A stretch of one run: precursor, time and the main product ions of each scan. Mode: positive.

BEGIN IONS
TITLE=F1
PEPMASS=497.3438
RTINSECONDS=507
497.341 100
494.563 58
98.982 25
433.354 18
495.322 17
97.103 16
494.348 14
495.572 14
495.359 12
111.120 9
163.152 8
229.043 8
271.147 8
327.206 8
109.104 8
209.208 8
216.115 8
283.262 8
375.363 8
166.125 8
199.164 8
275.278 8
END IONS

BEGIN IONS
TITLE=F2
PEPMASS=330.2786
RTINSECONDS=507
330.281 100
314.248 13
315.259 10
299.221 4
328.309 3
313.875 2
300.227 2
298.209 2
230.154 2
162.900 2
175.094 2
217.147 2
316.259 1
283.148 1
282.319 1
283.280 1
328.243 1
243.114 1
317.259 1
131.046 1
305.201 1
313.323 1
END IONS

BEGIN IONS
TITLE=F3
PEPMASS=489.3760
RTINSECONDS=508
311.295 100
312.297 25
89.059 12
487.362 8
486.386 8
444.355 6
487.323 6
169.201 5
239.147 4
240.144 4
85.100 4
341.343 4
486.428 4
117.098 4
377.182 4
444.272 3
317.328 3
470.292 3
88.042 3
119.048 3
441.358 3
255.176 3
END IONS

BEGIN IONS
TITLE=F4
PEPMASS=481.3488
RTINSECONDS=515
481.350 100
381.337 5
423.365 5
117.092 4
146.089 4
121.108 4
181.107 4
109.099 4
445.181 4
137.095 3
149.096 3
125.133 3
448.388 3
175.144 3
410.332 3
479.390 3
134.098 3
159.117 3
216.136 3
221.224 3
380.353 3
87.041 3
END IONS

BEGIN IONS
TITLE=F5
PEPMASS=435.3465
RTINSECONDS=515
98.984 100
267.170 11
279.212 9
116.991 7
417.248 6
432.969 5
85.102 5
281.172 5
391.318 5
227.192 5
168.987 4
263.196 4
175.114 4
149.134 4
157.120 4
108.091 4
268.180 4
163.148 3
174.103 3
127.146 3
173.094 3
229.000 3
END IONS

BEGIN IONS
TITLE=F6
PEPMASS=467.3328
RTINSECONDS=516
467.336 100
109.102 11
151.076 11
229.047 11
135.115 10
267.142 9
289.965 9
177.121 8
126.023 8
447.407 8
93.071 7
163.142 7
385.111 7
248.111 7
465.271 7
104.949 6
294.130 6
465.175 6
151.152 6
217.161 6
98.985 6
465.219 6
END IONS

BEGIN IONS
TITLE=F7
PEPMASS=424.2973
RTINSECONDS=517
424.300 100
409.281 21
422.367 20
98.985 18
175.149 16
335.267 9
367.220 9
310.319 8
207.175 7
363.355 7
217.197 7
226.218 7
297.187 7
353.217 7
257.233 7
378.266 7
82.068 6
161.135 6
150.135 6
270.320 6
283.171 6
410.310 6
END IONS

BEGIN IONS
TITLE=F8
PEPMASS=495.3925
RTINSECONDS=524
98.984 100
267.172 31
435.359 31
457.345 7
436.360 5
116.997 3
268.175 3
458.346 2
267.142 2
85.101 1
495.394 1
126.135 1
437.371 1
117.085 1
169.193 1
478.345 1
493.416 1
END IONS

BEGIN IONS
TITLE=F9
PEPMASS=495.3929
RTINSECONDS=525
98.984 100
435.361 19
267.171 15
457.339 7
436.369 4
268.177 3
116.996 2
493.546 2
458.340 2
170.155 2
113.130 2
437.376 1
493.843 1
493.366 1
232.191 1
END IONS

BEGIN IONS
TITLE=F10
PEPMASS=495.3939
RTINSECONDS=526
98.984 100
267.170 16
435.364 12
436.364 4
116.995 4
457.339 2
80.974 2
493.231 1
493.556 1
155.011 1
270.319 1
435.312 1
479.407 1
156.979 1
373.390 1
267.102 1
170.151 1
134.088 1
END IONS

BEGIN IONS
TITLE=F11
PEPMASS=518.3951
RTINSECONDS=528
84.044 100
98.984 73
435.359 22
515.356 20
267.173 12
516.371 10
85.046 6
145.105 5
379.361 5
100.987 4
250.257 4
479.319 4
515.547 4
121.065 3
186.121 3
268.178 3
439.374 3
83.084 3
178.965 3
333.322 3
377.287 3
406.328 3
END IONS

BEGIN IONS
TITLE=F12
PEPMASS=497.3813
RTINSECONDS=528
98.984 100
497.381 45
267.173 22
435.359 20
457.344 13
494.565 11
495.567 8
116.995 6
268.172 5
436.365 5
439.371 3
437.354 2
100.990 2
80.978 2
495.391 2
95.084 2
285.182 2
87.042 1
165.169 1
283.178 1
249.261 1
257.275 1
END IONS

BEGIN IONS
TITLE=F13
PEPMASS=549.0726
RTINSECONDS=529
117.089 100
175.133 59
233.173 45
146.111 33
546.381 17
166.132 13
118.092 12
108.087 12
546.496 12
283.264 11
547.434 10
98.985 9
298.336 7
195.148 7
349.257 7
291.216 7
204.154 7
235.184 7
270.157 7
320.734 6
107.087 6
137.108 6
END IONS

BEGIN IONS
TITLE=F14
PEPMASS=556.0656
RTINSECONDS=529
124.088 100
117.091 78
175.133 65
186.128 62
233.173 39
553.409 35
81.031 32
554.417 25
215.146 23
273.189 22
121.102 20
245.179 15
159.125 14
177.105 13
374.388 13
133.087 12
457.222 12
155.105 12
290.911 12
279.198 12
435.344 11
244.163 11
END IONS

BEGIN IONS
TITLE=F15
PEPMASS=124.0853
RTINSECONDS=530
124.087 100
83.060 6
81.072 3
END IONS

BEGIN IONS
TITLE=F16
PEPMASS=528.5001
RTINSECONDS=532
528.503 100
510.486 41
511.486 20
250.250 16
238.253 15
109.103 14
525.344 13
492.490 13
108.086 12
348.363 12
282.267 11
492.473 11
508.490 11
509.461 11
344.184 11
298.262 10
123.114 10
511.530 10
160.134 10
517.294 10
270.276 9
327.198 9
END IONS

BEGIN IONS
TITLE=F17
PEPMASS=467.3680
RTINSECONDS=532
467.368 100
202.181 7
441.813 5
215.185 5
406.228 5
249.135 4
420.346 4
421.353 4
109.099 4
214.248 4
107.084 4
229.105 4
425.327 4
448.849 4
123.110 4
149.090 4
159.118 4
166.133 4
265.121 4
278.895 4
365.331 4
311.306 4
END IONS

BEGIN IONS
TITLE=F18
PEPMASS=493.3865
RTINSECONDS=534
98.984 100
493.388 31
435.361 23
267.171 18
116.995 5
436.358 3
490.345 2
268.177 2
169.205 2
248.219 1
97.067 1
159.116 1
364.172 1
452.099 1
486.877 1
107.087 1
255.207 1
491.299 1
453.158 1
193.198 1
135.080 1
213.149 1
END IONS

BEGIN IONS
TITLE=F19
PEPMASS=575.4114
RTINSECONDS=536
117.091 100
575.408 39
233.176 38
175.134 32
186.123 29
283.262 25
215.146 24
284.265 23
291.220 21
559.471 20
236.929 17
311.291 17
389.244 16
349.263 15
293.224 15
573.373 15
218.160 15
81.030 14
123.115 14
334.252 13
157.103 12
99.085 12
END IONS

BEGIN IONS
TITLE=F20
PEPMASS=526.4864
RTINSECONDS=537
236.238 100
508.470 47
509.476 37
490.462 24
237.242 22
224.236 20
254.249 16
478.468 11
137.135 9
491.467 8
98.983 7
415.239 6
255.249 6
121.101 6
123.118 6
125.137 5
523.404 5
225.240 4
272.260 4
524.320 4
238.248 4
523.602 4
END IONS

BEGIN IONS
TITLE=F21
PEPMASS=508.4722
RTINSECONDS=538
236.236 100
490.462 78
508.476 53
254.247 47
224.234 34
478.471 21
98.986 16
237.240 16
238.240 15
219.092 11
256.263 11
89.061 11
176.967 11
143.069 10
444.460 10
81.067 9
272.256 9
364.771 9
106.049 9
283.098 8
133.081 8
303.789 8
END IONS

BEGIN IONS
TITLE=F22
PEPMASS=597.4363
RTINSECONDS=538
597.436 100
311.287 6
133.087 5
594.443 4
175.130 4
165.090 4
595.450 3
117.092 3
117.055 3
261.166 3
355.088 3
595.488 3
310.324 3
595.100 3
595.421 3
97.099 3
310.160 3
313.312 3
595.386 3
108.088 3
146.096 3
315.262 3
END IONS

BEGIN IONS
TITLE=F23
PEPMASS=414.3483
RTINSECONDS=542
414.348 100
151.075 87
152.083 15
191.108 10
137.059 5
205.123 5
119.085 5
165.095 5
177.091 5
153.052 4
164.084 4
193.082 3
187.150 3
150.067 3
177.131 3
133.100 3
412.274 3
124.087 3
153.091 2
159.115 2
122.072 2
192.111 2
END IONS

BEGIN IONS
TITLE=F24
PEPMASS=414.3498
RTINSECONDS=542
414.350 100
151.076 82
191.105 20
339.269 11
205.128 9
150.069 6
158.081 6
177.133 6
201.160 5
159.118 5
147.119 5
213.162 5
107.083 5
152.082 5
153.056 5
215.186 4
157.097 4
161.136 4
187.112 4
287.279 4
95.087 4
163.074 4
END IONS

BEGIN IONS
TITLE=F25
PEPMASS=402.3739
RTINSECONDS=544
402.376 100
150.093 34
400.317 12
132.079 9
133.089 4
388.277 3
87.043 3
400.254 3
235.119 3
275.235 3
373.379 3
79.055 2
153.095 2
219.125 2
266.171 2
315.204 2
385.366 2
347.221 2
END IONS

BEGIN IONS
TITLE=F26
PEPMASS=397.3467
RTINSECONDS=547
397.350 100
109.067 31
121.104 15
97.064 10
79.056 7
313.242 7
111.119 5
157.106 5
145.097 5
219.167 4
160.170 4
100.084 4
113.093 4
111.049 4
395.222 4
136.118 4
255.286 4
380.394 4
95.083 4
173.133 3
299.162 3
395.332 3
END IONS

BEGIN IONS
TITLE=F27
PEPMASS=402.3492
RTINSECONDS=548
402.350 100
177.092 37
137.060 30
138.068 16
136.054 13
163.075 8
191.106 4
151.073 3
150.067 3
149.059 3
206.132 3
111.975 3
124.053 3
149.095 3
121.066 3
262.203 3
178.099 3
387.299 3
400.362 2
209.129 2
109.067 2
374.341 2
END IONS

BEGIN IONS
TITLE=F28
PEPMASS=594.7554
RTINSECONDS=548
186.126 100
310.309 84
117.092 73
175.137 51
215.143 44
146.111 34
81.030 24
87.045 23
244.163 23
311.302 18
545.378 18
233.173 18
315.252 16
319.201 16
135.104 15
327.334 15
407.303 15
313.202 13
389.206 13
495.495 13
264.703 13
291.196 13
END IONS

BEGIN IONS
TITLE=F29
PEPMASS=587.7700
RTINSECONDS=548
175.134 100
117.092 100
584.469 81
233.174 79
586.048 78
118.098 40
87.047 28
585.473 28
176.140 26
115.074 25
157.126 25
349.259 21
397.794 20
146.112 19
252.935 18
283.266 18
350.259 18
215.160 17
585.391 17
291.214 16
585.430 16
137.107 15
END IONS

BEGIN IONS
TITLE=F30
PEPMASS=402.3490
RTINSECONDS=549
402.350 100
137.060 21
177.092 18
138.067 8
136.053 7
150.066 4
178.095 4
163.075 3
191.105 2
123.044 2
122.070 1
111.115 1
192.118 1
85.104 1
151.076 1
276.211 1
400.306 1
124.053 1
159.079 1
400.370 1
387.326 1
136.030 1
END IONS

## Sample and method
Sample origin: Homo sapiens
Mass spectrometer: maXis impact HD
Material: stool (fecal swab)
Extract: 90% ethanol-water
Method: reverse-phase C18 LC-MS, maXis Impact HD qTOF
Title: American Gut Phase 1 - Metabolomics
